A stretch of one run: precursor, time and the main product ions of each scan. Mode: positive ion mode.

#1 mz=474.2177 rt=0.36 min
86.0967:51
87.0993:4
116.0332:2
127.0383:3
132.0742:3
132.1012:100
133.1032:7
145.0491:13
163.0588:6
221.0198:3

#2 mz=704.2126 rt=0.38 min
145.0487:4
163.0600:12
272.0645:2
281.0692:2
325.1116:4
353.0917:5
362.0966:31
363.0981:3
365.1050:100
366.1084:7

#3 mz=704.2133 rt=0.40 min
145.0488:4
163.0592:11
272.0666:3
281.0705:2
325.1127:5
353.0922:5
362.0965:33
365.1053:100
366.1086:7

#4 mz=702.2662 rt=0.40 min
127.0381:4
145.0491:16
163.0595:47
164.0632:3
191.0386:2
263.0586:5
272.0646:11
281.0698:8
325.1132:19
326.1157:3
343.1222:5
344.0876:3
353.0908:16
362.0971:100
363.1009:6
365.1053:10

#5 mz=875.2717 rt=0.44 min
353.0902:4
362.0964:100
363.0979:8
364.0937:2
533.1534:11
533.6559:6

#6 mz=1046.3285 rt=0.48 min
163.0604:6
325.1120:6
326.1121:2
343.1245:5
362.0965:100
363.0971:9
364.0947:2
365.1061:19
533.1548:44
533.6555:18
534.1559:9
534.6669:2
535.1466:2

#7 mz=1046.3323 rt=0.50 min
163.0603:6
325.1117:5
343.1219:5
362.0976:100
363.0989:11
365.1044:19
533.1537:49
533.6551:19
534.1565:7
534.6530:2

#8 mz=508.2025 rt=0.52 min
91.0533:3
103.0564:3
111.0490:3
120.0806:99
121.0830:11
131.0507:4
145.0510:11
166.0861:100
167.0912:6
168.0683:4
185.0440:3
255.0605:4
264.0739:3
281.0740:3
293.1042:3
337.0993:4
365.1086:18
395.0210:3

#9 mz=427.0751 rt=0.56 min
98.9756:20
112.9981:9
127.0378:11
134.9966:16
161.0098:11
179.0237:11
189.0059:14
191.0401:9
194.9926:10
201.0058:15
213.0058:10
219.0132:21
237.0294:28
255.0403:10
261.0283:75
279.0390:100
280.0423:18
297.0491:15

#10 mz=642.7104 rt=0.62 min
131.0676:3
182.0314:4
184.0979:3
191.0394:3
200.0423:6
242.0997:3
261.0313:7
272.0644:13
279.0365:5
281.0774:12
301.0962:3
323.0767:3
344.0860:6
353.0885:14
362.0961:100
363.1017:14
365.1080:5
486.5773:3

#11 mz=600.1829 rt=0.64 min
193.9921:9
254.0372:7
258.0648:7
261.0266:8
276.0765:42
277.0701:10
279.0367:28
287.9957:8
310.0234:8
321.0476:12
366.1096:7
369.1020:11
432.1208:12
462.1240:10
480.1363:100
481.1401:22
540.1657:8
600.1861:15

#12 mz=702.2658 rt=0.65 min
127.0369:8
145.0503:12
163.0596:34
191.0370:8
239.0051:2
242.0575:3
261.0319:2
272.0671:9
281.0695:6
325.1103:12
343.1241:3
353.0895:19
355.0887:3
362.0974:100
363.0954:6
365.1053:23
502.0759:3
644.0190:3

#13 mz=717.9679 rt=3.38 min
110.0731:31
116.0690:91
129.1032:37
183.1510:39
197.1618:34
201.1040:30
211.1421:65
240.1332:61
295.1369:27
298.1754:49
313.1517:26
353.2166:33
370.1684:25
371.2272:100
468.2825:29
581.3712:47
650.3812:31
668.3937:53

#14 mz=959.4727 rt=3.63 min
143.1156:4
171.1122:3
183.1495:22
184.1541:3
189.1210:5
211.1445:19
212.1437:2
286.1762:100
287.1771:19
288.1805:2
385.2419:5
666.9510:3
826.3912:2
858.4061:4
858.8918:5
859.1501:3

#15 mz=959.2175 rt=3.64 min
101.0705:2
143.1191:3
183.1481:21
184.1490:5
189.1252:4
211.1439:26
212.1464:3
252.1338:4
286.1757:100
287.1793:17
385.2411:6
401.2451:2
729.3403:3
825.6308:3
858.4036:3
858.9136:3
859.1416:3
859.4068:5

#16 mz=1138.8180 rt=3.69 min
86.1012:7
120.0822:9
211.1474:9
229.1040:6
234.1617:7
259.0855:7
261.1694:6
274.1730:8
286.1759:100
385.2497:10
752.9809:8
791.2337:8
811.7337:8
1011.2614:8
1068.8281:7
1092.2988:7
1115.1759:7
1121.0485:7

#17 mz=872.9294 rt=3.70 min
157.1319:46
183.1485:29
185.1246:9
211.1440:32
219.1040:6
227.0654:12
241.1304:7
244.0928:16
258.1441:10
286.1766:100
287.1795:14
288.1840:8
313.1902:12
664.3466:9
699.4957:7
709.1226:6
715.4178:7
784.1238:7

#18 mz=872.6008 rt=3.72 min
86.0957:8
129.1015:16
157.1324:45
183.1477:28
185.1293:10
185.1584:6
189.1222:10
211.1441:26
227.0665:6
240.1328:6
242.1483:5
244.1013:9
286.1746:100
287.1768:15
385.2443:9
428.2125:14
614.8177:8
740.3635:6

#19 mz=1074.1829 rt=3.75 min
183.1506:10
184.1507:8
189.1216:15
197.1259:6
211.1437:23
244.0965:5
286.1769:100
287.1801:16
385.2441:5
515.7460:5
595.2527:5
673.3205:5
896.4052:5
939.7687:7
940.1104:6
978.7889:7
979.4648:5
979.7817:6

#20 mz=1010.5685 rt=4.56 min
169.1330:83
197.1273:100
205.1181:87
230.1151:43
252.1095:37
268.1661:38
280.1643:75
282.1797:44
325.1873:79
396.2231:82
426.2328:66
448.2307:43
509.3100:79
572.3297:69
572.8286:40
622.3963:82
729.3983:51
862.4760:72

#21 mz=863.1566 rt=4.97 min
120.0792:23
129.1007:26
169.1322:17
183.1493:31
198.1221:15
199.1071:14
211.1438:41
217.1326:31
226.1181:100
227.1203:30
309.1544:15
323.1694:25
339.1987:19
354.1773:23
436.2492:22
507.2207:20
604.3309:14
729.4050:14

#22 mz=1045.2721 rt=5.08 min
169.1367:28
183.1466:71
197.1295:15
198.1226:35
211.1428:58
226.1186:100
226.1496:21
245.1286:26
323.1737:48
339.2086:17
354.1736:17
410.2370:19
436.2567:17
453.2450:19
471.2511:16
507.2310:19
598.3057:31
624.3694:18

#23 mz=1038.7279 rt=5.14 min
115.0859:18
183.1484:49
198.1217:35
211.1454:39
226.1190:100
226.1511:21
227.1207:21
233.1339:18
282.1796:17
323.1706:19
327.1643:24
340.1624:20
354.1770:21
410.2399:24
436.2577:17
453.2435:17
473.2415:25
480.3168:17

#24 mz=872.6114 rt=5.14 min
115.0878:19
169.1349:14
183.1494:44
197.1263:13
198.1237:16
211.1442:56
217.1293:13
226.1183:100
233.1281:15
268.1655:16
323.1684:19
327.1685:17
354.1761:18
436.2538:15
453.2432:18
578.2895:21
677.3942:15
697.3786:14

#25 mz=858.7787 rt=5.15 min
110.0717:14
183.1492:38
197.1270:21
198.1224:32
205.1145:14
211.1458:41
226.1188:100
226.1534:16
309.1582:11
323.1703:25
327.1693:16
354.1800:22
453.2420:11
507.2314:12
583.8362:12
624.3752:17
640.3699:16
663.4175:12

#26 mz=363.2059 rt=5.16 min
129.9893:2
174.9216:2
183.0680:13
184.0757:2
201.0797:19
219.0892:22
237.0990:100
238.1028:6
239.1009:2
255.1086:13
257.1126:2
363.2027:3

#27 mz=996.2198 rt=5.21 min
110.0716:15
183.1488:38
197.1278:15
198.1234:21
211.1449:32
226.1176:100
227.1213:15
268.1273:40
286.1403:43
323.1718:26
327.1697:14
354.1739:18
381.2122:35
399.2211:18
436.2525:25
511.2876:18
624.3695:26
697.3676:15

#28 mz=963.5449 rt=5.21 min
120.0848:20
183.1488:86
198.1245:20
211.1423:58
217.1323:22
226.1174:100
226.1527:18
261.1200:19
268.1654:20
294.1761:21
323.1735:23
354.1747:28
410.2509:21
436.2604:18
453.2442:38
480.3207:20
550.3315:22
578.3024:27

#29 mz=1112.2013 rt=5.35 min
183.1478:38
197.1296:37
198.1249:16
207.1108:16
211.1427:32
226.1187:100
268.1649:18
282.1835:22
323.1733:22
363.1654:19
367.2307:23
410.2376:16
436.2549:35
453.2414:23
511.2828:15
565.3117:18
624.3662:18
911.4999:23

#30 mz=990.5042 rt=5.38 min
110.0732:14
169.1357:19
183.1506:29
198.1240:21
211.1440:42
226.1187:100
226.1516:17
227.1261:15
323.1696:21
354.1781:27
408.2595:16
436.2533:15
453.2538:15
508.2219:16
572.3210:17
598.3041:22
624.3671:21
660.8767:14

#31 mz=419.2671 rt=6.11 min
211.0994:15
212.1055:3
229.1100:32
247.1214:59
248.1247:6
265.1311:100
266.1362:12
283.1435:16
401.2607:3
419.2641:3

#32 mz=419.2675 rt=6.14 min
82.9814:2
211.0988:14
229.1093:17
230.1159:3
247.1219:58
248.1215:7
265.1318:100
266.1334:13
267.1326:3
283.1431:11
288.1423:3
341.0621:2
419.2652:2

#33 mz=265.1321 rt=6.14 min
84.9595:3
123.0802:3
139.0700:2
147.0040:3
151.0287:2
175.0281:3
190.9560:3
211.0979:15
212.1067:5
229.1129:25
230.1193:5
241.0534:3
246.9833:3
247.1206:59
247.2933:2
248.1257:11
249.1205:3
265.1309:100

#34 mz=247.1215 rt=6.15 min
80.9453:22
124.0864:18
133.0674:23
151.0259:17
168.0039:18
184.0727:14
187.0271:14
188.0517:16
190.9664:36
211.1023:19
212.1011:37
213.1195:14
229.0832:17
229.1184:39
230.1180:19
235.0170:15
247.1231:100

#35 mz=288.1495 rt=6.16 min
96.9600:9
123.1157:7
138.9895:6
167.0381:5
181.0512:6
187.0259:6
211.1034:9
212.1042:10
229.1124:24
247.1214:74
247.2908:5
248.1290:12
249.1699:7
249.9864:6
265.1327:100
266.1329:22
275.1581:5
283.1469:16

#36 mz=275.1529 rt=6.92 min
127.0090:3
132.8775:3
154.8963:3
183.9982:3
203.1400:3
233.0779:3
239.1297:10
240.1308:8
241.1666:3
257.1393:25
259.1489:4
275.1524:100

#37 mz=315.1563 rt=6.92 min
149.0573:10
151.0187:6
183.0546:5
203.1771:4
233.1068:4
239.1336:12
251.0809:3
257.1424:16
257.2212:4
258.1522:4
269.0863:4
271.0981:7
275.1525:100
276.1559:4
284.0703:3
293.0980:3
293.1642:30
294.1579:4

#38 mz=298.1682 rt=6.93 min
79.0555:7
84.9582:5
121.1062:6
133.1037:5
148.0713:6
153.0260:5
187.9630:5
230.8701:5
239.1240:7
243.1121:6
251.0384:5
257.1396:21
275.1528:100
276.1582:14
277.1172:5
281.1501:6
293.1595:37
294.1625:10

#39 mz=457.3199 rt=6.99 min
239.1299:13
240.1334:3
257.1432:23
275.1524:100
276.1575:9
277.1481:2
277.1864:4
293.1622:41
311.1734:5

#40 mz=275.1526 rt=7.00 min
111.0095:3
118.0723:3
131.0016:2
143.0881:3
149.0086:3
153.0616:3
162.0728:3
171.0715:3
175.0267:2
193.0714:3
196.0397:3
215.1059:3
219.1714:2
233.1406:3
239.1312:22
257.1441:33
258.1417:5
275.1531:100

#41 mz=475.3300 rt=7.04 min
157.0055:3
195.0258:3
239.1339:9
257.1400:24
257.2932:3
258.1474:4
275.1523:100
276.1553:17
277.0997:4
293.1628:33
293.2454:3
303.8106:3
307.1565:4
335.1917:4
335.9857:3
353.1019:3
457.3157:4
458.3202:3

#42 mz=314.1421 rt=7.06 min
149.0593:11
159.0087:6
160.0135:5
187.0312:5
221.1360:5
223.1630:5
239.1330:15
253.1008:5
257.1418:28
258.1555:7
265.1889:5
271.0956:7
275.1512:100
276.1566:5
290.1336:5
293.1632:36
294.1723:7
309.1380:11

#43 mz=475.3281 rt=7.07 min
179.0235:3
203.0226:3
239.1319:9
240.1319:4
257.1467:11
258.1423:4
275.1522:100
276.1588:9
293.1651:38
294.1692:5
298.1673:5
311.1726:13
325.1349:3
341.2006:7
351.1588:3
405.2768:3
411.0998:4
412.0521:3

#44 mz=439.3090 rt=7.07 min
109.9924:7
155.0686:5
170.9907:5
201.1836:5
239.1336:22
257.1428:26
260.0903:5
275.1520:100
276.1286:6
276.1579:15
279.2469:7
280.9680:6
293.1629:49
294.1694:6
307.1343:5
311.1743:6
352.0785:6
391.2084:5

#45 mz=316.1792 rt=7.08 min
71.9512:5
134.9889:4
158.9978:7
170.0783:4
175.0096:5
176.1211:5
178.0149:5
239.1343:16
253.0868:5
257.1428:33
257.2684:4
275.1521:100
276.1547:10
291.1218:7
293.1624:35
294.1678:8
311.1696:5
316.1795:6

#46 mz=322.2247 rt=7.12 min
112.0269:12
121.0323:5
131.0005:31
132.0015:7
149.0105:26
153.0051:8
167.0218:50
190.0409:5
211.2041:8
217.1300:5
223.0478:45
229.2151:9
267.1649:17
275.1441:5
285.1723:22
286.1762:8
303.1842:100
304.1953:12

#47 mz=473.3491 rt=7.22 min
112.0273:23
131.0009:29
149.0114:25
167.0204:26
211.2047:16
217.1274:37
223.0483:68
267.1623:28
285.1751:41
303.1860:100
304.1875:13
321.1950:33
322.2285:39
322.7259:14
359.2079:69
360.2188:12
377.2215:45
378.2240:11

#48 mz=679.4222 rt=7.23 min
167.0210:4
267.1632:13
285.1718:20
286.1822:5
303.1833:100
304.1878:14
321.1945:14
325.2335:7
341.1996:23
359.2086:27
360.2164:5
375.2486:75
376.2521:10
377.2168:9
433.2506:4
569.4074:24
570.4037:6
587.4205:6

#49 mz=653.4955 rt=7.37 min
203.0663:4
241.0794:6
301.1446:4
315.1613:6
321.1746:5
325.2337:100
326.2366:15
327.0316:4
329.2020:4
333.1633:5
335.2289:6
341.2023:10
351.2511:47
352.2570:21
365.1732:5
371.1946:5
375.2327:5
517.1110:5

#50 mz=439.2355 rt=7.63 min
171.9499:3
177.0144:3
189.0058:2
195.0202:3
216.9727:2
236.9867:2
284.9136:3
303.1344:3
319.1957:31
320.1972:8
321.2076:2
337.2064:100
338.2066:15
339.2088:7
355.2120:22
356.2137:5
360.2231:4
415.1740:3

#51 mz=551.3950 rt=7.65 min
131.0006:14
133.0993:8
149.0116:15
167.0224:32
197.1194:39
206.1240:18
223.0482:8
243.1428:12
263.2364:20
319.1950:22
337.2046:100
337.2754:12
338.2042:13
355.2177:11
374.2566:52
374.7588:37
375.2599:8
393.2319:13

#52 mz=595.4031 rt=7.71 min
301.1998:4
317.1790:82
318.1807:16
335.1886:100
336.1931:19
337.1931:3
353.1973:2

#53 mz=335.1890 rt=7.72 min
131.0032:15
140.9835:17
142.9954:12
146.9938:8
156.9954:7
167.0012:13
168.9962:9
169.0171:20
171.0001:11
174.9926:16
175.0241:8
185.0090:12
189.0069:13
317.1803:58
318.1802:15
331.1329:8
333.1544:11
335.1901:100

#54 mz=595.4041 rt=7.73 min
301.2025:4
317.1797:91
318.1823:15
335.1897:100
336.1924:23
336.2414:2
337.1954:4
353.1957:3

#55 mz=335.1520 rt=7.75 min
95.0949:8
109.1011:10
128.9857:9
140.9842:9
142.9957:8
155.0005:13
162.9941:9
167.0022:18
170.9946:13
174.9870:23
183.0328:8
185.0086:10
189.0072:15
213.0026:9
217.0728:8
317.1790:100
318.1804:14
333.1472:23

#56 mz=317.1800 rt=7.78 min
95.0901:10
147.0041:16
149.0621:8
165.0062:11
175.0295:8
183.0317:8
221.0705:10
231.0910:9
235.0875:8
245.1120:14
261.1128:8
261.1862:9
279.1679:8
283.1213:7
291.1328:16
295.1168:12
315.1721:12
317.1800:100

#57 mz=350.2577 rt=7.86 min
79.0547:7
95.0876:6
112.0269:24
131.0010:49
149.0114:32
167.0220:63
185.0374:11
223.0511:51
231.1506:7
239.2370:10
247.9567:7
258.2460:8
295.1932:15
307.1405:9
313.2037:25
313.2705:19
331.2141:100
332.2140:11

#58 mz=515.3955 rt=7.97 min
112.0273:21
131.0042:24
149.0135:15
167.0226:16
212.1385:14
223.0472:100
231.1425:28
232.1452:16
313.2079:34
313.2776:14
331.2172:72
332.2144:16
349.2254:16
350.2582:47
387.2378:48
388.2392:18
405.2588:23
406.2531:15

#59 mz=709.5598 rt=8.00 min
353.2659:95
354.2704:19
355.2722:4
363.2668:3
379.2826:100
380.2831:20
381.2920:2

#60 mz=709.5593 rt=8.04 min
353.2662:100
354.2694:22
355.2738:3
363.2617:2
377.2671:3
379.2824:74
380.2833:15

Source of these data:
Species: Homo sapiens
Mass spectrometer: maXis
Method: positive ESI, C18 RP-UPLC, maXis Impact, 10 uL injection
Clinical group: healthy
Extract: methanol-water (4:1)
Material: breast milk
Accession: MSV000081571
